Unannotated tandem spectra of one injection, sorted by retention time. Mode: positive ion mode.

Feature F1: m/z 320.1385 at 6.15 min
101.0580 (2), 105.0361 (3), 111.0448 (6), 130.0585 (2), 139.1452 (2), 167.0009 (4), 177.0920 (4), 179.1770 (3), 185.0097 (3), 199.1701 (3), 202.1073 (3), 203.0199 (5), 239.0585 (3), 253.0124 (2), 256.1179 (3), 257.0676 (13), 258.1263 (2), 275.0789 (12), 276.0855 (4), 281.2516 (4), 282.2478 (3), 320.1371 (100)

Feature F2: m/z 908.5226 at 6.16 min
101.0583 (22), 111.0432 (39), 129.0525 (35), 137.0946 (13), 183.1006 (17), 201.1106 (97), 202.1137 (14), 255.1555 (20), 273.1683 (56), 401.2187 (22), 441.2101 (15), 473.2727 (34), 474.2753 (14), 495.2535 (12), 601.3168 (23), 641.3167 (20), 801.4243 (19), 873.4796 (21), 874.4871 (27), 891.4926 (37), 892.5051 (15), 908.5200 (100)

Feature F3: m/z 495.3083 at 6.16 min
101.0582 (6), 111.0418 (7), 155.0434 (4), 176.0056 (3), 183.1023 (4), 185.1283 (3), 201.1102 (10), 247.0663 (7), 255.1642 (4), 265.0846 (8), 265.1310 (3), 273.1679 (100), 274.1712 (9), 275.1682 (6), 277.1903 (3), 320.1396 (4), 328.1257 (5), 337.1394 (14), 477.2943 (27), 478.2987 (7), 493.3077 (6), 495.3044 (4)

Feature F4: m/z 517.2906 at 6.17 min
101.0584 (3), 105.0679 (4), 111.0438 (6), 129.0537 (3), 166.0894 (2), 227.1232 (3), 228.1292 (3), 237.2237 (2), 243.1519 (3), 245.1346 (4), 273.1712 (4), 275.1730 (4), 311.2601 (2), 313.1608 (5), 314.1725 (3), 321.1064 (5), 364.2410 (2), 377.1333 (4), 381.1877 (2), 481.3503 (5), 499.3639 (4), 517.2883 (100)

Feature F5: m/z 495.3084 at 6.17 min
105.0706 (6), 109.0989 (4), 111.0418 (10), 129.0520 (4), 137.0355 (4), 155.0422 (3), 183.1012 (4), 201.1116 (10), 211.1345 (4), 265.0805 (7), 273.1681 (100), 274.1722 (19), 319.1344 (4), 320.1333 (5), 327.1413 (5), 337.1404 (13), 438.2262 (4), 445.3351 (3), 477.2928 (17), 478.3008 (6), 493.3136 (4), 495.3136 (4)

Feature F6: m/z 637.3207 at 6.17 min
105.0321 (2), 177.0882 (2), 179.1077 (1), 184.0729 (2), 191.1080 (1), 320.1278 (1), 337.1013 (5), 337.2003 (1), 338.1038 (1), 365.1327 (4), 366.1405 (1), 367.2422 (1), 425.1862 (1), 437.2128 (1), 551.9916 (1), 616.3351 (3), 617.3426 (1), 618.3279 (1), 634.2665 (1), 634.3604 (1), 635.3643 (1), 637.3184 (100)

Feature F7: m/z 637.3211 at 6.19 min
105.0361 (2), 141.1151 (1), 184.1017 (1), 202.1147 (1), 223.1272 (1), 261.1825 (2), 319.1929 (1), 329.1872 (1), 337.1065 (2), 338.1090 (1), 355.2116 (1), 365.1355 (2), 377.1939 (1), 440.2563 (1), 449.2498 (1), 616.3427 (1), 617.3462 (2), 618.3461 (1), 634.2749 (3), 635.2716 (1), 635.3613 (1), 637.3184 (100)

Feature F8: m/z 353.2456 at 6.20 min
107.0709 (21), 121.0991 (8), 123.0166 (12), 129.0176 (7), 131.1044 (97), 138.0405 (7), 141.0277 (7), 149.1208 (7), 151.0963 (7), 160.9879 (7), 167.0671 (7), 168.9716 (7), 195.0765 (7), 213.0368 (7), 213.0874 (100), 214.0916 (14), 240.1211 (9), 262.1441 (9), 275.1319 (9), 319.2279 (8), 337.2019 (9), 351.2081 (11)

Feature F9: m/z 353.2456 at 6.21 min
91.0560 (9), 93.0704 (8), 99.0776 (7), 103.0730 (6), 107.0699 (15), 121.0641 (7), 123.0201 (12), 124.9892 (6), 131.1054 (100), 132.1087 (8), 137.0355 (7), 141.1611 (7), 155.1827 (7), 161.1332 (6), 177.0939 (6), 181.0580 (7), 213.0862 (64), 214.0956 (17), 222.1078 (11), 233.0441 (7), 266.1572 (8), 351.2448 (7)

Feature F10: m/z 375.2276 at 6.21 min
97.9666 (2), 121.0291 (2), 125.0248 (2), 133.0869 (1), 140.9757 (2), 171.0964 (3), 179.0678 (1), 183.1345 (2), 185.0903 (2), 235.0699 (19), 236.0725 (2), 245.1291 (2), 245.2303 (1), 263.2299 (2), 297.2364 (3), 298.2387 (2), 338.3327 (2), 341.3050 (1), 355.2810 (2), 366.2130 (1), 373.1892 (1), 375.2252 (100)

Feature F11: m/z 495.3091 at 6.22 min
101.0581 (5), 111.0435 (9), 129.0529 (4), 137.0344 (2), 183.0987 (2), 201.1119 (6), 202.1119 (2), 247.0675 (2), 265.0811 (9), 265.1229 (3), 273.1689 (100), 274.1719 (15), 275.1751 (2), 277.1897 (2), 295.2026 (3), 327.1214 (2), 337.1396 (9), 405.2398 (4), 477.2959 (21), 478.2984 (4), 479.3099 (4), 495.3086 (3)

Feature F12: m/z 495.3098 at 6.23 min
91.0503 (3), 101.0589 (3), 111.0435 (11), 133.0882 (3), 155.0439 (3), 183.0978 (3), 201.1076 (6), 227.1233 (4), 247.0724 (3), 265.0852 (6), 265.1249 (3), 266.0903 (3), 273.1689 (100), 274.1725 (28), 295.2022 (4), 337.1398 (13), 387.2280 (3), 405.2374 (9), 477.2945 (23), 478.3002 (4), 492.2891 (3), 495.3073 (3)

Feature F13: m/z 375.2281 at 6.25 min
105.0310 (2), 148.1222 (1), 161.1281 (1), 164.0714 (1), 171.0976 (2), 177.0885 (4), 178.0900 (1), 195.1195 (1), 205.1975 (1), 215.0728 (1), 217.1597 (1), 235.0695 (16), 236.0778 (1), 237.0821 (1), 245.1225 (3), 252.0991 (1), 267.0759 (1), 291.1503 (1), 291.2396 (1), 355.2797 (1), 373.2430 (2), 375.2253 (100)

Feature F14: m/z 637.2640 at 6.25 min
165.0865 (8), 191.1354 (9), 243.1562 (8), 275.0808 (9), 321.1052 (10), 334.2093 (9), 337.1024 (26), 337.2316 (10), 338.1083 (13), 365.1324 (12), 367.2386 (12), 502.8216 (10), 559.2882 (8), 621.2902 (14), 622.2914 (8), 634.2834 (12), 634.3223 (12), 634.3997 (8), 635.2741 (11), 635.3400 (9), 635.4324 (30), 637.2572 (100)

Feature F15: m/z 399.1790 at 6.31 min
105.0321 (20), 111.0428 (2), 123.1114 (2), 128.9385 (2), 142.0921 (2), 151.0917 (4), 159.0835 (2), 171.0973 (2), 175.0125 (2), 177.0900 (51), 178.0917 (11), 179.0980 (2), 217.1919 (2), 238.2168 (2), 257.2516 (2), 277.1395 (6), 278.1383 (3), 310.1539 (2), 319.2846 (3), 396.2674 (2), 397.2854 (4), 399.1764 (100)

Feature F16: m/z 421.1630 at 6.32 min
99.0439 (3), 113.0399 (3), 128.1136 (3), 133.9806 (3), 141.1153 (3), 178.0931 (3), 202.1100 (3), 203.1445 (3), 239.1519 (5), 277.0081 (3), 288.1433 (4), 318.8981 (3), 341.2619 (9), 367.1913 (3), 387.2886 (6), 401.2139 (9), 402.2071 (4), 402.2792 (3), 418.1904 (7), 418.6643 (4), 418.7375 (4), 421.1595 (100)

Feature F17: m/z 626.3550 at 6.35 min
101.0567 (17), 111.0434 (14), 119.0481 (34), 177.0902 (54), 178.0925 (20), 191.1044 (100), 192.1076 (15), 201.1071 (14), 273.1686 (40), 283.1502 (21), 293.2050 (13), 377.1918 (26), 391.2065 (40), 392.2116 (20), 401.2173 (49), 402.2177 (14), 415.2276 (26), 473.2726 (21), 591.3137 (36), 592.3172 (21), 609.3234 (25), 626.3475 (20)

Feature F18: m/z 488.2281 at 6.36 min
105.0324 (20), 105.0687 (2), 106.0342 (3), 113.0594 (3), 123.0437 (4), 135.0413 (2), 139.0420 (2), 149.0586 (100), 150.0610 (11), 151.0660 (2), 155.0986 (2), 165.1249 (2), 177.0899 (51), 178.0913 (11), 219.1389 (2), 349.1625 (19), 350.1658 (4), 351.1736 (2), 352.1368 (2), 419.1754 (3), 471.1917 (3), 488.2313 (7)

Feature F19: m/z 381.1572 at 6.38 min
105.0329 (10), 106.0354 (3), 111.0436 (5), 123.0411 (2), 129.0547 (2), 141.0229 (2), 166.9960 (2), 177.0891 (11), 178.0919 (2), 185.0118 (2), 201.1097 (6), 203.0240 (3), 239.0581 (3), 257.0699 (10), 258.0734 (2), 273.1658 (3), 275.0792 (11), 317.1329 (4), 341.1213 (2), 379.1503 (22), 379.1982 (2), 381.1544 (100)

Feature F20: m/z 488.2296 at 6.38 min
105.0327 (17), 106.0341 (6), 135.0782 (5), 149.0578 (37), 149.1305 (6), 150.0646 (6), 169.0568 (6), 175.0125 (6), 177.0907 (13), 223.1627 (5), 273.1765 (6), 283.0699 (6), 287.0745 (6), 336.2003 (5), 401.1467 (7), 427.2466 (6), 468.3265 (5), 469.1831 (5), 469.3422 (7), 473.3264 (5), 485.3401 (8), 488.2315 (100)

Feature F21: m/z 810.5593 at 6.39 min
121.0670 (4), 135.0818 (7), 144.0898 (4), 163.1074 (4), 175.1335 (4), 177.0938 (4), 177.1203 (4), 189.1123 (4), 247.2001 (5), 284.1614 (5), 291.2309 (7), 353.2284 (4), 375.1968 (4), 441.2287 (4), 446.2430 (4), 661.4532 (5), 689.3791 (5), 729.4075 (5), 793.5281 (7), 794.5284 (8), 795.5095 (6), 810.5569 (100)

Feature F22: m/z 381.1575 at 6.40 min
105.0308 (17), 178.9959 (5), 188.0694 (5), 201.1124 (13), 210.0180 (5), 214.1238 (5), 219.1153 (5), 239.0576 (12), 257.0704 (11), 261.1118 (5), 267.0727 (5), 275.0793 (9), 320.1313 (7), 322.1158 (5), 361.8053 (5), 363.3138 (5), 364.3065 (6), 365.1761 (5), 378.3019 (6), 379.1511 (100), 379.2408 (11), 381.1572 (88)

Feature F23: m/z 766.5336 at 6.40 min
111.0435 (9), 133.0862 (6), 138.1035 (5), 177.0914 (13), 201.1105 (6), 247.2022 (8), 273.1651 (6), 345.2239 (6), 375.2362 (5), 377.1928 (6), 378.1970 (6), 401.2094 (7), 445.2394 (4), 473.2645 (6), 601.3270 (5), 602.3228 (5), 617.3065 (4), 749.4999 (19), 750.4987 (7), 751.5115 (8), 763.3228 (10), 766.5305 (100)

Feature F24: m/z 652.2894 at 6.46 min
105.0322 (22), 133.0870 (10), 161.1105 (9), 177.0892 (88), 178.0943 (9), 193.1279 (15), 199.1251 (10), 247.7211 (10), 271.8473 (10), 279.1167 (10), 288.0658 (9), 313.1554 (10), 323.7306 (9), 336.9262 (10), 337.1031 (100), 338.1041 (12), 339.1078 (20), 365.1306 (16), 377.1959 (31), 378.1961 (19), 640.9269 (13), 649.4363 (19)

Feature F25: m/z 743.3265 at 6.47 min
105.0320 (8), 125.1015 (11), 133.0837 (9), 177.0882 (11), 217.0543 (9), 221.1319 (9), 227.1269 (11), 253.1420 (8), 351.9539 (8), 365.1307 (12), 395.2009 (9), 401.1868 (9), 447.2742 (8), 483.3655 (71), 484.3712 (34), 485.3759 (11), 709.4354 (8), 729.5335 (17), 730.5309 (9), 740.3909 (7), 740.4469 (9), 743.3237 (100)

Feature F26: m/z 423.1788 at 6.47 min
105.0332 (12), 107.0897 (3), 123.1181 (3), 134.1049 (3), 164.0794 (3), 177.0885 (25), 178.0932 (5), 212.1236 (3), 243.1519 (3), 280.2305 (3), 295.2331 (3), 301.1396 (4), 301.1974 (7), 321.1068 (3), 336.2077 (3), 349.1620 (3), 357.2368 (3), 368.2246 (3), 383.1564 (5), 420.2818 (7), 421.2893 (4), 423.1753 (100)

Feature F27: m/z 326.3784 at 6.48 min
111.0785 (3), 123.1137 (4), 155.1010 (3), 157.0009 (3), 171.1181 (3), 181.1570 (4), 184.1071 (4), 186.0518 (3), 194.0685 (3), 200.1561 (4), 209.1574 (3), 249.1908 (3), 249.2442 (3), 275.1220 (3), 282.0941 (4), 285.2753 (11), 291.2227 (3), 293.2108 (4), 301.1001 (3), 303.1562 (3), 316.1738 (5), 326.3765 (100)

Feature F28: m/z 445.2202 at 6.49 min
81.0387 (4), 99.0815 (4), 105.0305 (7), 109.0988 (4), 160.0699 (4), 177.0886 (4), 238.0173 (4), 242.0865 (4), 242.9844 (4), 259.1268 (4), 277.0028 (4), 309.0836 (6), 340.7174 (4), 365.3230 (4), 369.1902 (4), 411.2811 (4), 411.3497 (6), 419.1729 (5), 442.3440 (4), 443.2671 (6), 443.3284 (16), 445.2169 (100)

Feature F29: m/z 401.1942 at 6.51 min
105.0324 (4), 133.0869 (3), 138.8826 (2), 155.0935 (2), 177.0878 (2), 178.0923 (2), 201.1076 (2), 203.1061 (2), 221.1092 (2), 225.0467 (2), 253.0660 (2), 257.1241 (2), 267.1896 (2), 279.1963 (2), 283.2405 (2), 317.1714 (2), 338.2205 (2), 383.1757 (2), 399.1784 (3), 399.2544 (2), 399.3070 (27), 401.1918 (100)

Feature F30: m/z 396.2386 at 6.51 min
105.0324 (16), 106.0336 (4), 113.1351 (3), 115.0515 (3), 133.0837 (3), 163.1407 (3), 164.0841 (4), 177.0892 (100), 178.0925 (16), 179.0923 (3), 185.1160 (5), 195.1205 (9), 201.1094 (3), 204.0905 (3), 220.1023 (3), 257.1736 (11), 258.1786 (6), 267.0369 (3), 273.1646 (4), 377.3241 (11), 379.2096 (4), 393.2586 (4)

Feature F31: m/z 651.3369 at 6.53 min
134.0849 (3), 155.0969 (4), 163.0743 (4), 177.1103 (6), 199.1226 (4), 221.1364 (4), 232.1242 (5), 243.1480 (3), 265.1613 (3), 276.1579 (4), 337.1017 (31), 338.1044 (10), 339.1021 (3), 365.1364 (4), 549.3144 (6), 631.3585 (4), 640.4212 (4), 640.9152 (4), 648.3898 (4), 648.9307 (17), 649.4370 (22), 651.3336 (100)

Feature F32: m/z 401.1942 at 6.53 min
93.0723 (5), 111.0387 (4), 112.1160 (4), 137.0565 (4), 143.1011 (4), 145.0628 (5), 149.1256 (4), 175.0125 (4), 178.1644 (4), 178.9986 (4), 195.1057 (4), 209.0740 (4), 237.1992 (4), 268.1981 (5), 271.1201 (4), 347.3405 (4), 394.2095 (4), 399.1734 (4), 399.2086 (4), 399.2537 (4), 399.3060 (100), 401.1926 (71)

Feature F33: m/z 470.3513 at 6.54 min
133.0830 (17), 133.1007 (13), 177.1112 (17), 210.1149 (13), 283.1762 (14), 296.1870 (12), 362.2265 (15), 370.7341 (17), 373.2107 (30), 451.3580 (28), 461.8341 (100), 462.3371 (47), 462.8358 (33), 463.3362 (15), 464.3107 (51), 464.8182 (24), 465.3156 (11), 467.9673 (13), 468.2992 (21), 468.3900 (37), 468.7998 (16), 470.3479 (84)

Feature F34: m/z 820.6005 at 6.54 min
111.1163 (2), 123.0784 (2), 133.0854 (2), 184.0802 (2), 221.1366 (3), 257.2468 (4), 265.1631 (2), 277.1095 (2), 309.1897 (3), 328.7149 (2), 365.1207 (3), 417.1877 (2), 582.2769 (2), 647.3557 (2), 803.5728 (13), 804.5792 (3), 805.5530 (2), 817.5110 (4), 817.5875 (10), 818.4039 (3), 818.5934 (4), 820.5995 (100)

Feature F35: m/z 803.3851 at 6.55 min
105.0315 (6), 111.0420 (11), 129.0538 (4), 163.0733 (10), 164.0734 (5), 175.0152 (4), 177.0897 (7), 178.0943 (4), 301.2689 (4), 397.2352 (5), 409.1815 (4), 441.2091 (6), 441.2640 (4), 463.1481 (4), 481.2419 (6), 545.2353 (5), 577.2986 (5), 578.3040 (6), 585.2753 (4), 681.3505 (5), 682.3442 (4), 803.3807 (100)

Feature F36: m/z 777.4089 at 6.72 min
105.0316 (22), 111.0430 (11), 123.0425 (5), 129.0522 (3), 133.0859 (3), 141.1127 (4), 149.0438 (3), 177.0892 (43), 178.0933 (3), 179.0933 (3), 183.0983 (6), 201.1138 (2), 221.0806 (10), 239.0912 (7), 265.1625 (3), 377.1936 (23), 378.1980 (4), 585.3281 (5), 591.3493 (3), 773.5616 (3), 774.5734 (5), 777.4046 (100)

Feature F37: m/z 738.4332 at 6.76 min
103.0225 (2), 145.0646 (2), 147.0461 (3), 149.0395 (2), 177.0885 (2), 189.0439 (2), 221.0789 (3), 222.0840 (1), 235.0959 (2), 239.0912 (2), 265.1604 (1), 275.0757 (1), 279.1303 (2), 323.1475 (1), 376.2468 (3), 377.2469 (1), 381.2594 (100), 382.2645 (21), 383.2688 (3), 541.3016 (5), 543.3005 (2), 738.4315 (24)

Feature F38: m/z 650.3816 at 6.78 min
101.0404 (4), 103.0207 (11), 119.0150 (3), 145.0671 (4), 147.0461 (31), 148.0473 (4), 189.0929 (3), 191.0716 (14), 205.1242 (5), 221.0835 (10), 235.0983 (12), 239.0932 (9), 279.1253 (6), 323.1492 (4), 411.2049 (12), 453.2510 (71), 454.2547 (21), 455.2535 (5), 615.3422 (4), 616.3384 (4), 633.3477 (3), 650.3773 (100)

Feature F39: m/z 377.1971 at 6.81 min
99.0425 (1), 101.0597 (1), 105.0324 (16), 106.0352 (1), 111.0435 (3), 123.0414 (2), 129.0528 (1), 133.0843 (4), 151.0945 (1), 159.0760 (1), 177.0899 (35), 178.0924 (3), 179.0963 (1), 183.0993 (3), 183.2098 (1), 195.1208 (10), 196.1233 (1), 201.1105 (3), 202.1084 (1), 215.1269 (1), 255.1558 (2), 377.1946 (100)

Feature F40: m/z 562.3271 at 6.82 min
103.0185 (5), 105.0321 (5), 145.0679 (9), 147.0459 (43), 148.0472 (5), 161.0981 (4), 177.0880 (12), 178.0941 (5), 189.0897 (13), 191.0722 (6), 192.0761 (7), 221.0836 (8), 233.1165 (9), 235.0980 (21), 265.1102 (5), 277.1447 (15), 324.1464 (5), 365.1966 (100), 366.2001 (23), 527.2860 (7), 528.2863 (4), 562.3246 (20)

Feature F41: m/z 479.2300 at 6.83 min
105.0327 (3), 133.0845 (6), 177.0898 (4), 177.1088 (3), 178.0888 (2), 183.2101 (3), 189.0939 (4), 221.1368 (4), 239.1478 (2), 271.2605 (2), 277.1472 (5), 278.1478 (3), 279.1464 (3), 283.1738 (24), 284.1763 (1), 315.2871 (2), 357.2618 (2), 421.3482 (2), 465.3779 (38), 466.3819 (6), 477.2755 (1), 479.2270 (100)

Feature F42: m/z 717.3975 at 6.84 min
111.0429 (5), 129.0552 (2), 183.1003 (2), 201.1120 (6), 241.1037 (2), 273.1683 (2), 277.2183 (2), 305.0746 (2), 379.2033 (2), 423.1974 (5), 424.1960 (2), 445.2307 (2), 473.2766 (3), 474.2809 (2), 475.2713 (3), 495.2538 (12), 496.2537 (4), 513.2640 (13), 514.2705 (4), 577.2274 (3), 714.8808 (2), 717.3927 (100)

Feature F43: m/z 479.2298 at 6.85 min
105.0157 (4), 105.0323 (13), 123.1180 (4), 133.0855 (12), 177.0897 (21), 177.1089 (15), 183.2068 (4), 195.1022 (4), 195.1219 (4), 221.1350 (7), 277.1441 (5), 279.1407 (6), 283.1734 (78), 284.1766 (6), 285.2074 (4), 357.2597 (11), 358.2689 (4), 399.3052 (8), 461.2800 (4), 465.3756 (69), 466.3798 (11), 479.2280 (100)

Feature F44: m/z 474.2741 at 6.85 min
93.0723 (5), 103.0188 (12), 111.0420 (5), 144.0761 (9), 145.0664 (6), 147.0457 (13), 177.1097 (8), 189.0936 (38), 190.0956 (10), 201.1131 (9), 205.1227 (7), 235.0978 (12), 237.0927 (7), 275.2801 (5), 277.1450 (100), 277.2066 (7), 278.1490 (18), 327.2430 (6), 377.3247 (20), 437.2326 (6), 453.1812 (5), 474.2803 (6)

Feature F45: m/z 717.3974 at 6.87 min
101.0574 (2), 109.1004 (2), 111.0432 (7), 177.0932 (3), 183.1015 (2), 201.1104 (4), 241.1021 (2), 273.1678 (3), 295.1463 (3), 313.1578 (2), 343.1548 (2), 351.2506 (3), 355.2821 (2), 424.1970 (2), 441.2074 (2), 474.2778 (3), 495.2542 (14), 496.2577 (4), 513.2642 (12), 514.2706 (4), 678.4136 (2), 717.3945 (100)

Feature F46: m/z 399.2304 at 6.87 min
101.0603 (2), 105.0326 (26), 106.0343 (3), 123.0396 (2), 123.1268 (1), 177.0894 (100), 178.0930 (15), 179.0992 (1), 180.1041 (1), 193.0863 (1), 201.1152 (2), 207.2009 (1), 215.0483 (2), 219.1181 (1), 255.1617 (1), 272.2406 (1), 278.9637 (1), 285.1440 (1), 383.1337 (2), 383.2806 (1), 397.2289 (1), 397.2985 (1)

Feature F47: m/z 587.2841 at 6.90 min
105.0322 (12), 106.0341 (2), 111.0448 (2), 129.0573 (2), 163.0696 (3), 177.0897 (24), 178.0947 (5), 183.1076 (3), 243.1516 (3), 263.1234 (4), 273.1678 (4), 281.2345 (3), 305.1386 (4), 308.2243 (2), 377.1958 (4), 378.1933 (5), 379.2025 (2), 463.2319 (2), 553.4219 (2), 567.4521 (2), 585.2612 (7), 587.2814 (100)

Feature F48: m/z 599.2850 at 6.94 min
105.0323 (6), 111.0431 (1), 133.0865 (2), 137.0924 (1), 177.0885 (14), 178.0938 (2), 255.1558 (1), 256.1572 (1), 257.1613 (1), 277.1396 (3), 278.1427 (2), 283.1812 (1), 365.1339 (1), 377.1935 (15), 378.1971 (6), 379.1965 (1), 380.2067 (1), 415.2466 (1), 477.2465 (1), 505.2404 (3), 597.3597 (1), 599.2816 (100)

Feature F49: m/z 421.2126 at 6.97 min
101.0604 (1), 102.9700 (1), 105.0312 (10), 106.0354 (1), 123.0440 (1), 136.0690 (1), 136.9982 (1), 141.1102 (1), 149.1329 (1), 177.0898 (11), 178.0954 (1), 222.0888 (1), 239.1496 (2), 262.2437 (1), 280.1659 (1), 281.0521 (4), 282.0624 (1), 324.2745 (1), 383.3275 (1), 401.2119 (1), 419.2812 (1), 421.2095 (100)

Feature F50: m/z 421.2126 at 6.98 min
105.0322 (11), 106.8738 (1), 111.0764 (1), 123.0423 (3), 133.0835 (1), 143.1154 (1), 154.0251 (1), 177.0887 (8), 178.0924 (2), 217.0835 (1), 239.1473 (2), 241.1501 (1), 251.0444 (1), 281.0537 (7), 282.0606 (1), 283.0575 (1), 313.2217 (1), 333.0363 (1), 357.7401 (1), 401.2198 (2), 418.1902 (1), 421.2096 (100)

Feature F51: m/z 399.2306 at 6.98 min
105.0325 (21), 106.0353 (3), 123.0421 (2), 177.0900 (100), 178.0924 (12), 397.2778 (1)

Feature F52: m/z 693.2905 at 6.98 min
105.0313 (7), 109.0615 (3), 149.0581 (17), 155.0708 (4), 177.0918 (8), 178.0900 (4), 184.0711 (4), 200.1251 (3), 257.1847 (3), 265.1526 (3), 330.2918 (2), 350.1676 (3), 381.1066 (3), 395.2800 (2), 422.2097 (3), 468.7870 (2), 550.2809 (2), 677.4479 (3), 689.9743 (3), 690.3459 (2), 691.4980 (4), 693.2859 (100)

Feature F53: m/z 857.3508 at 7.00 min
105.0327 (19), 108.0857 (4), 117.0904 (4), 123.0420 (6), 177.0878 (40), 178.0954 (10), 179.0943 (5), 231.0736 (3), 255.1513 (4), 281.0516 (5), 377.1935 (5), 399.1781 (5), 417.1848 (4), 481.1626 (5), 482.1682 (4), 577.2954 (4), 578.3051 (4), 599.2866 (9), 853.4412 (7), 855.4527 (4), 855.5491 (4), 857.3485 (100)

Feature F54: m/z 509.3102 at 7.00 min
105.0279 (7), 114.1014 (6), 123.0430 (4), 133.0844 (7), 139.0537 (4), 146.1254 (4), 177.0905 (9), 183.2087 (6), 201.1132 (5), 221.1151 (5), 227.1722 (5), 234.1561 (4), 250.1929 (5), 255.2300 (9), 267.2481 (5), 279.0535 (4), 325.1056 (5), 327.2012 (12), 343.2788 (4), 439.3430 (5), 507.2887 (16), 509.3047 (100)

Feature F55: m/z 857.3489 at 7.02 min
105.0311 (14), 111.0431 (6), 123.0438 (4), 177.0897 (21), 178.0922 (5), 180.1015 (2), 195.1028 (3), 255.1577 (2), 359.1233 (4), 377.1946 (7), 378.1964 (14), 399.1756 (8), 400.1793 (4), 417.1879 (23), 418.1907 (8), 481.1601 (6), 509.3202 (2), 802.4966 (3), 836.3383 (2), 853.4421 (5), 854.4520 (4), 857.3461 (100)

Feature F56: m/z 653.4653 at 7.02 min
111.0422 (39), 129.0528 (21), 201.1104 (100), 228.1333 (27), 273.1676 (41), 274.1735 (17), 328.1839 (41), 337.1015 (75), 338.1002 (18), 365.1355 (29), 401.2143 (60), 402.2160 (17), 441.2029 (21), 483.3616 (21), 545.8135 (23), 546.3063 (22), 610.3292 (17), 645.8597 (21), 646.3561 (19), 651.3304 (35), 651.4298 (17), 653.4631 (90)

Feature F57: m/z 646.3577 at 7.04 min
111.0441 (25), 129.0540 (15), 177.0928 (12), 183.0992 (20), 201.1109 (67), 228.1337 (14), 255.1557 (16), 273.1668 (87), 328.1894 (37), 328.6868 (17), 401.2129 (100), 402.2192 (45), 419.2279 (16), 428.2371 (15), 428.7375 (22), 473.2755 (27), 528.2964 (13), 537.2925 (19), 601.3198 (33), 637.3488 (25), 637.8438 (17), 644.3957 (14)

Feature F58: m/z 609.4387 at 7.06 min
105.0330 (9), 111.0408 (12), 133.0873 (22), 163.0742 (51), 177.0904 (23), 221.1154 (17), 273.1676 (12), 295.1550 (12), 311.2531 (16), 365.1278 (9), 377.1950 (10), 395.3688 (31), 396.3686 (12), 411.3659 (12), 428.1834 (9), 447.3779 (10), 595.3051 (20), 600.9214 (10), 603.3943 (10), 607.2532 (13), 607.3566 (13), 609.4355 (100)

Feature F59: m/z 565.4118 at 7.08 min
124.0794 (3), 131.0694 (3), 133.0838 (12), 201.1107 (6), 221.1346 (3), 273.1674 (8), 289.1568 (4), 327.2523 (10), 328.2581 (3), 401.2185 (5), 527.3591 (4), 528.3619 (3), 545.3676 (5), 549.3881 (5), 556.8966 (19), 557.3937 (13), 557.8961 (10), 559.3780 (5), 559.8932 (4), 562.3953 (6), 563.3896 (7), 565.4095 (100)

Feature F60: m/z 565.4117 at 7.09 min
117.0889 (4), 129.0580 (5), 133.0838 (9), 273.1687 (12), 327.2509 (8), 328.2582 (6), 396.2334 (4), 401.2155 (8), 402.2195 (5), 458.7956 (4), 527.3655 (5), 545.3640 (14), 546.3732 (8), 556.8961 (23), 557.4012 (15), 557.9005 (5), 559.3724 (12), 559.8720 (9), 560.3864 (4), 562.3892 (5), 563.3940 (8), 565.4106 (100)

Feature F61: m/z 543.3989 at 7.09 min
111.0441 (4), 129.0529 (5), 133.0837 (11), 177.1119 (4), 273.1667 (9), 276.1510 (3), 318.2077 (3), 327.2523 (8), 329.3065 (3), 333.1884 (4), 349.7690 (5), 401.2154 (5), 402.2258 (5), 436.7751 (4), 527.3549 (8), 534.8843 (38), 535.3824 (17), 535.8859 (9), 536.3944 (4), 537.3618 (14), 537.8692 (5), 543.3974 (100)

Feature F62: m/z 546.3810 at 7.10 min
111.0415 (8), 133.0848 (13), 177.1056 (7), 241.2546 (8), 273.1647 (7), 274.1710 (7), 327.2517 (20), 333.1873 (7), 428.2649 (7), 527.3607 (10), 528.3649 (8), 534.8830 (50), 535.3843 (15), 535.8851 (15), 536.3882 (9), 537.3600 (19), 537.8652 (13), 538.8656 (7), 543.3977 (77), 543.8986 (84), 544.3961 (43), 546.3749 (100)

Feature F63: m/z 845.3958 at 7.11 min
101.0592 (2), 105.0328 (7), 111.0426 (3), 177.0886 (6), 178.0926 (2), 183.0984 (2), 301.1643 (2), 302.1699 (2), 377.1934 (2), 378.2007 (2), 399.1780 (2), 469.2030 (3), 501.2719 (2), 502.2721 (2), 523.2499 (4), 545.2321 (2), 746.5594 (2), 841.4418 (4), 842.4370 (5), 843.4351 (2), 843.5291 (2), 845.3932 (100)

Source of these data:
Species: Homo sapiens
MS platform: maXis
Study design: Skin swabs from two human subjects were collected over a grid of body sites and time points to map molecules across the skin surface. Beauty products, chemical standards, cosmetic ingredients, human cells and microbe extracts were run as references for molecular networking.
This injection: material: skin swab
Data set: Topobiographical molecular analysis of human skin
